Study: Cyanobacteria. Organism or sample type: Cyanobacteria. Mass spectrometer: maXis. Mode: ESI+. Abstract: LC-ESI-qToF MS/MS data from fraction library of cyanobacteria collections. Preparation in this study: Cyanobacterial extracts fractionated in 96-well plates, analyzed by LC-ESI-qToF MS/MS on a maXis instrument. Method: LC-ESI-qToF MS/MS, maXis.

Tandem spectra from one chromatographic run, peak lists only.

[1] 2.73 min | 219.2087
94.0410;31
106.0744;34
111.0431;30
116.9697;30
119.1119;33
133.1000;32
137.0611;31
140.9952;32
143.0438;30
157.0414;33
159.0053;35
174.0511;30
177.0496;31
185.0100;32
191.1382;31
198.9627;30
202.0278;57
217.1035;100

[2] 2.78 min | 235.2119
59.9359;61
133.0987;73
146.0044;63
151.0356;60
151.1114;64
159.9967;65
162.0544;74
176.0650;56
177.0432;59
184.0769;61
187.0374;57
191.0707;58
192.0675;91
209.0640;58
217.0855;81
219.0997;92
219.1442;100
233.1134;57

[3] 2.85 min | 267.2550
86.0265;41
123.0808;50
139.1132;44
151.0726;68
161.1328;46
181.0791;60
187.1102;42
193.0846;92
203.1419;52
209.0839;86
223.1346;43
229.2134;42
231.1366;96
249.1073;66
249.1438;92
265.0355;45
265.1051;53
265.1412;100

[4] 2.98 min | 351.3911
123.0829;15
131.0848;16
135.0877;23
141.0536;17
159.0793;21
163.0724;22
177.0906;24
179.1432;19
185.0957;17
213.1281;17
228.1300;16
243.0997;21
252.9752;16
287.0983;30
289.1329;26
322.1142;20
349.1585;30
349.1969;100

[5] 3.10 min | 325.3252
105.0716;37
109.0652;49
109.1009;37
121.0658;37
125.0935;44
152.9491;34
170.9314;35
247.1317;100
273.1872;61
285.2793;41
287.2069;50
289.1844;65
291.1954;60
305.1732;40
307.1884;46
309.2030;54
323.1444;43
323.1847;37

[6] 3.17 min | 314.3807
95.0838;23
109.0997;25
125.1157;23
139.0083;24
157.0813;26
164.1424;34
165.1572;23
168.1185;26
175.0770;22
201.1324;21
238.1229;22
239.1232;52
268.0586;22
277.2341;25
295.0767;26
296.2117;100
303.0834;23
312.2061;71

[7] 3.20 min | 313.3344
114.8621;34
124.1101;50
125.1171;41
138.1279;39
159.1229;35
163.0725;31
164.1374;34
166.1607;76
169.0746;29
196.0996;29
209.1197;32
274.1292;30
284.2049;30
294.2007;32
296.2115;100
297.2152;37
298.2091;41
311.1785;69

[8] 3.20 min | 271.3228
93.0789;23
122.1056;27
137.0660;30
146.0677;28
163.0725;36
165.1268;32
173.1321;35
185.0753;26
185.0969;24
187.0646;30
187.1136;25
198.1528;27
211.1386;25
215.1434;54
223.1226;26
231.0830;26
231.1344;35
269.0812;100

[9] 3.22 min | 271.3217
91.0555;60
119.0829;64
124.0816;70
134.9779;58
143.0682;58
147.1232;70
152.1219;54
183.0674;100
187.1113;81
194.1324;56
210.0045;54
219.0984;62
239.1649;57
240.1722;60
251.1169;65
253.1750;86
254.1243;57
255.1720;57

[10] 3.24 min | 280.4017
111.1170;5
124.1082;5
138.1278;5
145.0694;7
151.0734;5
151.1443;5
163.1084;6
203.1029;100
204.1065;29
219.0927;5
221.1114;17
233.1174;5
258.0803;6
259.1139;6
260.1221;5
262.2560;8
262.2830;5
265.1943;5

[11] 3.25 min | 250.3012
109.1086;50
135.1196;59
137.0993;57
137.1386;60
144.0194;57
148.1241;74
162.0684;48
163.0781;51
166.9681;51
175.0331;58
177.0553;50
179.0677;58
207.0768;50
211.0699;72
215.1478;90
216.0915;63
231.1382;67
233.1525;100

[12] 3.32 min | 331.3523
105.0687;17
123.0396;27
147.0447;16
171.1205;17
195.1089;21
197.0782;75
198.0883;18
265.1871;16
277.1843;16
285.1783;20
296.6891;20
299.0944;18
309.0848;16
311.0397;17
313.1999;22
315.1906;19
329.1355;100
329.1720;77
